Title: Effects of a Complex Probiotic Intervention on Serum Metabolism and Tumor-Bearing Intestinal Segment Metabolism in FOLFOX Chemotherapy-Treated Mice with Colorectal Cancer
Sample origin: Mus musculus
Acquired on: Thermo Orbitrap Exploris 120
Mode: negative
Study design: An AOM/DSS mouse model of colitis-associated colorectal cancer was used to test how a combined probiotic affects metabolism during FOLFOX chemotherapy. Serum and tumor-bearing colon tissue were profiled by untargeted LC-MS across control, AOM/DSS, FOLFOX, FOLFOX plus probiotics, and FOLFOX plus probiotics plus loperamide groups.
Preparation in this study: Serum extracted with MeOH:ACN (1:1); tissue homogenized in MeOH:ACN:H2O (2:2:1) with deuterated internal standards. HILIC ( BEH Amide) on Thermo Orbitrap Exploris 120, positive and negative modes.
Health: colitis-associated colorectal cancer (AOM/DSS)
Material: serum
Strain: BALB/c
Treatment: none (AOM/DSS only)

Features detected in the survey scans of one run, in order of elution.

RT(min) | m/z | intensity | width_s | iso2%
1.15 | 187.884 | 9.6e4 | 3 | -
1.15 | 806.544 | 9.2e4 | 4 | -
1.15 | 833.628 | 9.1e4 | 3 | -
1.15 | 298.751 | 8.7e4 | 3 | -
1.15 | 552.308 | 8.5e4 | 9 | -
1.15 | 88.059 | 7.5e4 | 3 | -
1.16 | 427.260 | 9.3e5 | 5 | 26
1.16 | 816.528 | 6.1e5 | 7 | -
1.16 | 222.025 | 5.4e5 | 7 | -
1.16 | 844.558 | 5.3e5 | 9 | -
1.16 | 818.540 | 4.6e5 | 6 | -
1.16 | 307.083 | 3.6e5 | 4 | -
1.16 | 201.034 | 2.7e5 | 6 | -
1.16 | 112.895 | 2.6e5 | 11 | -
1.16 | 162.842 | 2.6e5 | 11 | -
1.16 | 413.245 | 2.5e5 | 6 | -
1.16 | 144.869 | 2.5e5 | 9 | -
1.16 | 146.866 | 2.4e5 | 10 | -
1.16 | 768.528 | 2.0e5 | 5 | -
1.16 | 241.011 | 1.9e5 | 17 | -
1.16 | 135.894 | 1.7e5 | 13 | -
1.16 | 211.000 | 1.6e5 | 10 | -
1.16 | 166.835 | 1.5e5 | 10 | -
1.16 | 737.535 | 1.5e5 | 7 | -
1.16 | 868.464 | 1.2e5 | 3 | -
1.16 | 868.556 | 1.1e5 | 7 | -
1.16 | 532.285 | 1.1e5 | 4 | -
1.16 | 158.870 | 7.1e4 | 3 | -
1.17 | 257.077 | 4.4e5 | 6 | -
1.17 | 253.018 | 2.8e5 | 4 | -
1.17 | 335.077 | 2.2e5 | 4 | -
1.17 | 233.024 | 1.8e5 | 17 | -
1.17 | 214.029 | 9.2e4 | 4 | -
1.17 | 148.863 | 8.6e4 | 4 | -
1.17 | 184.926 | 7.1e4 | 3 | -
1.18 | 97.965 | 1.5e5 | 13 | -
1.21 | 208.985 | 6.1e5 | 12 | -
1.21 | 498.324 | 2.7e5 | 13 | -
1.21 | 210.982 | 2.2e5 | 10 | -
1.21 | 170.022 | 2.1e5 | 33 | -
1.21 | 356.981 | 2.0e5 | 29 | -
1.21 | 248.979 | 1.5e5 | 15 | -
1.22 | 142.972 | 1.0e6 | 31 | -
1.22 | 140.975 | 9.8e5 | 31 | -
1.22 | 308.072 | 6.7e5 | 5 | -
1.22 | 195.975 | 6.5e5 | 32 | -
1.22 | 245.077 | 6.5e5 | 6 | -
1.22 | 193.978 | 5.5e5 | 31 | -
1.22 | 87.972 | 4.5e5 | 31 | -
1.22 | 134.865 | 2.8e5 | 49 | -
1.22 | 462.988 | 2.5e5 | 14 | -
1.22 | 692.668 | 2.5e5 | 23 | -
1.22 | 515.991 | 2.2e5 | 23 | -
1.22 | 328.483 | 2.0e5 | 18 | -
1.22 | 605.661 | 1.9e5 | 29 | -
1.22 | 301.981 | 1.9e5 | 13 | -
1.22 | 1053.675 | 1.7e5 | 23 | -
1.22 | 355.983 | 1.6e5 | 25 | -
1.22 | 839.661 | 1.6e5 | 13 | -
1.22 | 354.984 | 1.4e5 | 19 | -
1.22 | 208.934 | 1.3e5 | 7 | -
1.22 | 108.919 | 1.2e5 | 31 | -
1.22 | 675.665 | 1.2e5 | 10 | -
1.22 | 848.012 | 1.1e5 | 4 | -
1.22 | 490.488 | 1.0e5 | 7 | -
1.23 | 836.006 | 8.5e5 | 31 | -
1.23 | 695.330 | 4.8e5 | 31 | -
1.23 | 785.000 | 4.2e5 | 30 | -
1.23 | 696.662 | 3.8e5 | 27 | -
1.23 | 874.004 | 3.5e5 | 31 | -
1.23 | 872.007 | 3.3e5 | 14 | -
1.23 | 197.972 | 3.2e5 | 32 | -
1.23 | 840.665 | 2.6e5 | 19 | -
1.23 | 766.667 | 2.5e5 | 7 | -
1.23 | 785.666 | 2.4e5 | 30 | -
1.23 | 1051.678 | 1.9e5 | 23 | -
1.23 | 676.331 | 1.9e5 | 29 | -
1.23 | 697.993 | 1.8e5 | 17 | -
1.23 | 981.007 | 1.7e5 | 31 | -
1.23 | 517.322 | 1.6e5 | 29 | -
1.23 | 657.998 | 1.6e5 | 19 | -
1.23 | 821.002 | 1.6e5 | 15 | -
1.23 | 409.985 | 1.5e5 | 31 | -
1.23 | 692.002 | 1.5e5 | 22 | -
1.23 | 765.335 | 1.4e5 | 13 | -
1.23 | 976.683 | 1.4e5 | 8 | -
1.23 | 604.995 | 1.4e5 | 29 | -
1.23 | 331.478 | 1.2e5 | 16 | -
1.23 | 515.325 | 1.2e5 | 15 | -
1.23 | 327.484 | 1.2e5 | 6 | -
1.23 | 874.334 | 1.2e5 | 5 | -
1.23 | 604.330 | 1.1e5 | 11 | -
1.23 | 112.051 | 1.1e5 | 3 | -
1.23 | 460.991 | 1.1e5 | 15 | -
1.23 | 873.669 | 1.1e5 | 10 | -
1.23 | 962.340 | 1.1e5 | 5 | -
1.23 | 198.954 | 1.1e5 | 5 | -
1.23 | 217.029 | 1.0e5 | 13 | -
1.23 | 202.029 | 1.0e5 | 9 | -
1.25 | 838.670 | 5.9e5 | 31 | -
1.25 | 836.673 | 5.9e5 | 25 | -
1.25 | 840.000 | 5.7e5 | 31 | 28
1.25 | 839.334 | 5.6e5 | 31 | 32
1.25 | 693.999 | 5.5e5 | 31 | 88
1.25 | 694.665 | 5.0e5 | 31 | -
1.25 | 148.028 | 3.6e5 | 6 | -
1.25 | 89.969 | 3.3e5 | 31 | -
1.25 | 693.333 | 3.1e5 | 31 | -
1.25 | 730.000 | 3.0e5 | 30 | -
1.25 | 697.327 | 2.6e5 | 27 | -
1.25 | 329.481 | 2.4e5 | 15 | -
1.25 | 925.011 | 2.2e5 | 13 | -
1.25 | 497.658 | 2.2e5 | 14 | -
1.25 | 642.327 | 2.2e5 | 29 | -
1.25 | 517.988 | 2.2e5 | 19 | -
1.25 | 500.320 | 2.1e5 | 11 | -
1.25 | 782.338 | 1.9e5 | 31 | -
1.25 | 330.480 | 1.6e5 | 30 | -
1.25 | 588.658 | 1.5e5 | 17 | -
1.25 | 730.666 | 1.5e5 | 20 | -
1.25 | 193.038 | 1.5e5 | 17 | -
1.25 | 1017.673 | 1.4e5 | 29 | -
1.25 | 982.338 | 1.4e5 | 31 | -
1.25 | 819.668 | 1.4e5 | 25 | -
1.25 | 924.345 | 1.4e5 | 7 | -
1.25 | 836.338 | 1.3e5 | 17 | -
1.25 | 150.025 | 1.3e5 | 4 | -
1.25 | 729.334 | 1.3e5 | 15 | -
1.25 | 764.670 | 1.3e5 | 11 | -
1.25 | 496.992 | 1.3e5 | 21 | -
1.25 | 130.889 | 1.2e5 | 10 | -
1.25 | 383.483 | 1.1e5 | 10 | -
1.25 | 427.652 | 1.1e5 | 12 | -
1.25 | 874.997 | 1.1e5 | 7 | -
1.25 | 948.744 | 1.0e5 | 6 | -
1.25 | 481.987 | 1.0e5 | 7 | -
1.25 | 768.664 | 9.6e4 | 6 | -
1.26 | 132.867 | 4.0e5 | 50 | -
1.26 | 1049.349 | 4.0e5 | 30 | -
1.26 | 783.669 | 2.9e5 | 30 | -
1.26 | 499.655 | 2.5e5 | 23 | -
1.26 | 834.675 | 2.4e5 | 17 | -
1.26 | 1048.018 | 2.2e5 | 19 | -
1.26 | 871.341 | 2.2e5 | 28 | -
1.26 | 640.996 | 2.1e5 | 25 | -
1.26 | 552.658 | 2.0e5 | 15 | -
1.26 | 980.342 | 1.8e5 | 29 | -
1.26 | 516.657 | 1.8e5 | 12 | -
1.26 | 929.005 | 1.8e5 | 29 | -
1.26 | 464.985 | 1.6e5 | 13 | -
1.26 | 767.332 | 1.6e5 | 30 | -
1.26 | 500.986 | 1.4e5 | 26 | -
1.26 | 643.659 | 1.1e5 | 4 | -
1.26 | 408.986 | 9.5e4 | 5 | -
1.26 | 1077.765 | 9.4e4 | 3 | -
1.27 | 838.003 | 1.1e6 | 31 | -
1.27 | 978.679 | 4.2e5 | 31 | -
1.27 | 784.335 | 3.4e5 | 29 | -
1.27 | 1034.344 | 3.3e5 | 30 | -
1.27 | 925.675 | 2.1e5 | 30 | -
1.27 | 676.997 | 2.0e5 | 30 | -
1.27 | 659.330 | 1.9e5 | 29 | -
1.27 | 1055.006 | 1.9e5 | 31 | -
1.27 | 1031.016 | 1.6e5 | 31 | -
1.27 | 838.251 | 1.5e5 | 8 | -
1.27 | 767.998 | 1.4e5 | 6 | -
1.27 | 820.335 | 1.4e5 | 16 | -
1.27 | 136.863 | 1.3e5 | 31 | -
1.27 | 678.994 | 1.2e5 | 17 | -
1.27 | 606.992 | 1.2e5 | 28 | -
1.27 | 303.978 | 1.2e5 | 21 | -
1.27 | 518.654 | 1.2e5 | 4 | -
1.27 | 407.987 | 1.1e5 | 15 | -
1.27 | 1092.761 | 1.0e5 | 5 | -
1.27 | 1034.677 | 9.8e4 | 16 | -
1.28 | 1033.013 | 3.3e5 | 31 | -
1.28 | 640.330 | 1.8e5 | 29 | -
1.28 | 942.678 | 1.7e5 | 29 | -
1.28 | 837.671 | 1.6e5 | 23 | -
1.28 | 623.328 | 1.6e5 | 18 | -
1.28 | 551.326 | 1.5e5 | 20 | -
1.28 | 606.327 | 1.4e5 | 18 | -
1.28 | 1019.006 | 1.3e5 | 23 | -
1.28 | 931.506 | 1.2e5 | 11 | -
1.28 | 661.326 | 1.2e5 | 11 | -
1.28 | 781.006 | 1.1e5 | 18 | -
1.28 | 463.986 | 1.1e5 | 11 | -
1.28 | 479.990 | 1.0e5 | 9 | -
1.28 | 157.027 | 9.7e4 | 3 | -
1.28 | 382.484 | 9.1e4 | 5 | -
1.29 | 835.340 | 4.3e5 | 31 | -
1.29 | 498.989 | 3.2e5 | 21 | -
1.29 | 872.675 | 3.1e5 | 27 | -
1.29 | 927.007 | 2.7e5 | 11 | -
1.29 | 731.997 | 2.6e5 | 30 | -
1.29 | 293.054 | 1.9e5 | 4 | -
1.29 | 941.512 | 1.9e5 | 29 | -
1.29 | 642.993 | 1.5e5 | 29 | -
1.29 | 623.994 | 1.5e5 | 18 | -
1.29 | 553.323 | 1.4e5 | 30 | -
1.29 | 782.004 | 1.2e5 | 21 | -
1.29 | 357.980 | 9.1e4 | 7 | -
1.30 | 980.010 | 5.1e5 | 30 | -
1.30 | 1033.679 | 3.6e5 | 31 | -
1.30 | 1054.675 | 2.5e5 | 30 | -
1.30 | 292.069 | 1.6e5 | 6 | -
1.30 | 677.662 | 1.6e5 | 22 | -
1.30 | 1009.763 | 1.5e5 | 15 | -
1.30 | 587.327 | 1.3e5 | 15 | -
1.30 | 1025.012 | 1.1e5 | 14 | -
1.30 | 731.331 | 1.1e5 | 16 | -
1.31 | 1051.013 | 3.6e5 | 31 | -
1.31 | 905.755 | 1.8e5 | 16 | -
1.31 | 587.993 | 1.4e5 | 15 | -
1.31 | 915.510 | 1.2e5 | 5 | -
1.31 | 550.660 | 1.2e5 | 7 | -
1.32 | 945.755 | 2.7e5 | 11 | -
1.32 | 1103.018 | 1.8e5 | 31 | -
1.32 | 781.671 | 1.6e5 | 29 | -
1.32 | 949.000 | 1.0e5 | 14 | -
1.33 | 943.758 | 2.6e5 | 22 | -
1.33 | 944.675 | 2.2e5 | 30 | -
1.33 | 928.338 | 1.9e5 | 11 | -
1.33 | 766.001 | 1.8e5 | 30 | -
1.33 | 1056.005 | 1.4e5 | 29 | -
1.33 | 553.989 | 1.4e5 | 6 | -
1.33 | 189.066 | 1.1e5 | 3 | -
1.33 | 481.322 | 1.0e5 | 7 | -
1.33 | 643.659 | 8.2e4 | 9 | -
1.34 | 783.003 | 4.2e5 | 31 | -
1.34 | 1035.011 | 2.9e5 | 29 | -
1.34 | 1011.262 | 2.7e5 | 27 | -
1.34 | 125.946 | 2.3e5 | 31 | -
1.34 | 1035.676 | 2.3e5 | 31 | -
1.34 | 551.992 | 2.0e5 | 31 | -
1.34 | 1012.013 | 1.9e5 | 29 | -
1.34 | 941.013 | 1.4e5 | 19 | -
1.34 | 1075.517 | 1.2e5 | 15 | -
1.34 | 1090.266 | 1.1e5 | 5 | -
1.34 | 1143.270 | 1.0e5 | 13 | -
1.34 | 732.996 | 1.0e5 | 11 | -
1.36 | 943.010 | 6.3e5 | 29 | -
1.36 | 730.999 | 3.1e5 | 25 | -
1.36 | 834.009 | 1.9e5 | 31 | -
1.36 | 947.252 | 1.7e5 | 17 | -
1.36 | 146.965 | 1.2e5 | 13 | -
1.36 | 1018.339 | 1.2e5 | 8 | -
1.36 | 1054.340 | 1.2e5 | 30 | -
1.36 | 786.498 | 1.1e5 | 8 | -
1.36 | 920.502 | 1.1e5 | 9 | -
1.36 | 1033.344 | 1.1e5 | 16 | -
1.36 | 1064.015 | 1.0e5 | 15 | -
1.36 | 1132.516 | 9.3e4 | 5 | -
1.36 | 121.944 | 9.0e4 | 6 | -
1.37 | 836.505 | 3.4e5 | 30 | -
1.37 | 1077.016 | 2.5e5 | 8 | -
1.37 | 892.503 | 1.4e5 | 9 | -
1.37 | 1172.516 | 1.0e5 | 9 | -
1.38 | 1010.760 | 2.6e5 | 29 | -
1.38 | 983.339 | 2.4e5 | 31 | -
1.38 | 1107.511 | 1.3e5 | 8 | -
1.38 | 1011.011 | 1.1e5 | 10 | -
1.38 | 586.661 | 1.1e5 | 11 | -
1.39 | 943.261 | 2.2e5 | 29 | -
1.39 | 625.325 | 9.7e4 | 5 | -
1.39 | 1078.263 | 9.4e4 | 4 | -
1.40 | 1032.347 | 2.6e5 | 30 | -
1.40 | 1078.513 | 2.4e5 | 29 | -
1.40 | 1053.508 | 1.4e5 | 19 | -
1.40 | 678.328 | 1.3e5 | 26 | -
1.40 | 1024.016 | 1.2e5 | 13 | -
1.40 | 906.752 | 1.1e5 | 10 | -
1.40 | 893.502 | 9.8e4 | 6 | -
1.41 | 892.004 | 2.2e5 | 31 | -
1.41 | 783.503 | 2.0e5 | 29 | -
1.41 | 785.998 | 1.9e5 | 29 | -
1.41 | 1030.350 | 1.1e5 | 6 | -
1.41 | 770.751 | 1.0e5 | 9 | -
1.41 | 932.006 | 9.6e4 | 9 | -
1.41 | 836.750 | 9.4e4 | 8 | -
1.41 | 622.662 | 8.7e4 | 7 | -
1.42 | 123.949 | 2.2e5 | 21 | -
1.42 | 916.010 | 1.7e5 | 29 | -
1.42 | 1009.266 | 1.1e5 | 16 | -
1.42 | 1156.520 | 1.1e5 | 6 | -
1.42 | 1047.352 | 7.9e4 | 6 | -
1.43 | 945.256 | 3.2e5 | 30 | -
1.43 | 1104.516 | 2.3e5 | 24 | -
1.43 | 1107.011 | 2.2e5 | 19 | -
1.43 | 948.502 | 1.7e5 | 25 | -
1.43 | 660.661 | 1.3e5 | 21 | -
1.43 | 1012.506 | 1.0e5 | 4 | -
1.44 | 942.012 | 3.9e5 | 30 | -
1.44 | 730.499 | 2.3e5 | 30 | -
1.44 | 1064.763 | 2.1e5 | 29 | -
1.44 | 1161.013 | 1.0e5 | 13 | -
1.44 | 480.655 | 1.0e5 | 5 | -
1.44 | 313.237 | 8.9e4 | 4 | -
1.46 | 229.047 | 1.1e6 | 10 | 34
1.46 | 1031.681 | 2.4e5 | 31 | -
1.46 | 919.006 | 2.2e5 | 19 | -
1.46 | 1090.268 | 1.6e5 | 7 | -
1.46 | 1066.761 | 1.6e5 | 15 | -
1.46 | 840.493 | 1.1e5 | 3 | -
1.46 | 1065.015 | 9.1e4 | 6 | -
1.46 | 904.507 | 8.7e4 | 5 | -
1.47 | 1017.008 | 2.0e5 | 27 | -
1.47 | 1146.765 | 1.7e5 | 14 | -
1.47 | 867.610 | 1.6e5 | 12 | -
1.47 | 765.336 | 1.5e5 | 11 | -
1.47 | 915.513 | 1.5e5 | 18 | -
1.47 | 1169.771 | 1.3e5 | 12 | -
1.47 | 804.666 | 1.3e5 | 17 | -
1.47 | 1034.011 | 1.2e5 | 23 | -
1.47 | 1026.010 | 1.1e5 | 7 | -
1.48 | 1050.015 | 6.3e5 | 31 | -
1.48 | 838.503 | 4.3e5 | 29 | -
1.48 | 944.757 | 3.0e5 | 31 | -
1.48 | 1077.515 | 2.7e5 | 30 | -
1.48 | 945.340 | 2.2e5 | 31 | -
1.48 | 1173.266 | 2.2e5 | 27 | -
1.48 | 943.344 | 2.1e5 | 29 | -
1.48 | 1159.516 | 1.9e5 | 29 | -
1.48 | 891.006 | 1.8e5 | 29 | -
1.48 | 800.005 | 1.6e5 | 30 | -
1.48 | 981.673 | 1.5e5 | 29 | -
1.48 | 809.534 | 1.3e5 | 7 | -
1.48 | 889.508 | 1.2e5 | 11 | -
1.48 | 978.346 | 9.5e4 | 5 | -
1.49 | 839.581 | 1.4e6 | 13 | -
1.49 | 1050.681 | 6.3e5 | 31 | -
1.49 | 837.565 | 4.5e5 | 11 | -
1.49 | 942.760 | 1.8e5 | 29 | -
1.49 | 1037.008 | 1.8e5 | 23 | -
1.49 | 1185.018 | 1.7e5 | 21 | -
1.49 | 1064.265 | 1.7e5 | 29 | -
1.49 | 785.499 | 1.6e5 | 29 | -
1.49 | 1081.009 | 1.6e5 | 28 | -
1.49 | 1143.768 | 1.5e5 | 18 | -
1.49 | 1013.010 | 1.4e5 | 22 | -
1.49 | 1157.019 | 1.4e5 | 29 | -
1.49 | 906.253 | 1.4e5 | 27 | -
1.49 | 893.002 | 1.4e5 | 6 | -
1.49 | 1092.760 | 1.3e5 | 11 | -
1.49 | 496.295 | 1.2e5 | 8 | -
1.49 | 767.998 | 1.1e5 | 4 | -
1.49 | 1077.267 | 1.0e5 | 3 | -
1.49 | 918.255 | 9.2e4 | 10 | -
1.49 | 865.595 | 8.3e4 | 5 | -
1.50 | 945.506 | 7.8e5 | 29 | -
1.50 | 943.510 | 7.5e5 | 29 | -
1.50 | 1051.346 | 6.0e5 | 31 | -
1.50 | 1015.346 | 4.9e5 | 31 | -
1.50 | 1048.684 | 2.9e5 | 29 | -
1.50 | 918.007 | 2.5e5 | 29 | -
1.50 | 803.333 | 2.3e5 | 24 | -
1.50 | 904.256 | 2.3e5 | 29 | -
1.50 | 1171.768 | 2.0e5 | 27 | -
1.50 | 946.673 | 1.9e5 | 31 | -
1.50 | 729.001 | 1.6e5 | 25 | -
1.50 | 782.504 | 1.5e5 | 25 | -
1.50 | 838.252 | 1.3e5 | 12 | -
1.50 | 1063.267 | 1.3e5 | 19 | -
1.50 | 899.554 | 1.0e5 | 8 | -
1.50 | 961.675 | 1.0e5 | 7 | -
1.50 | 150.886 | 8.2e4 | 4 | -
1.51 | 158.033 | 1.6e6 | 5 | -
1.51 | 140.010 | 1.0e6 | 5 | -
1.51 | 980.676 | 5.6e5 | 31 | -
1.51 | 1053.343 | 4.4e5 | 31 | -
1.51 | 977.347 | 2.7e5 | 30 | -
1.51 | 1005.684 | 2.2e5 | 5 | 51
1.51 | 1158.018 | 2.1e5 | 29 | 77
1.51 | 351.056 | 2.1e5 | 3 | -
1.51 | 919.505 | 1.7e5 | 29 | -
1.51 | 639.663 | 1.5e5 | 5 | -
1.51 | 1078.763 | 1.2e5 | 21 | -
1.52 | 1052.012 | 7.5e5 | 31 | -
1.52 | 873.338 | 3.4e5 | 31 | -
1.52 | 1011.760 | 2.9e5 | 23 | -
1.52 | 1051.512 | 2.6e5 | 29 | -
1.52 | 1079.512 | 2.5e5 | 29 | -
1.52 | 869.623 | 1.5e5 | 9 | -
1.52 | 1108.011 | 1.5e5 | 16 | -
1.52 | 1020.005 | 1.5e5 | 29 | -
1.52 | 659.054 | 1.4e5 | 33 | -
1.52 | 902.759 | 1.4e5 | 17 | -
1.52 | 930.511 | 1.3e5 | 8 | -
1.52 | 868.613 | 1.3e5 | 10 | -
1.52 | 731.332 | 1.3e5 | 11 | -
1.52 | 976.682 | 1.3e5 | 19 | -
1.52 | 1131.019 | 1.2e5 | 7 | -
1.52 | 1172.018 | 1.1e5 | 9 | -
1.52 | 211.001 | 8.8e4 | 12 | -
1.53 | 311.222 | 1.6e6 | 8 | -
1.53 | 979.344 | 4.8e5 | 31 | -
1.53 | 72.943 | 3.6e5 | 32 | -
1.53 | 802.002 | 2.8e5 | 30 | -
1.53 | 1170.770 | 2.3e5 | 15 | -
1.53 | 926.342 | 2.3e5 | 28 | -
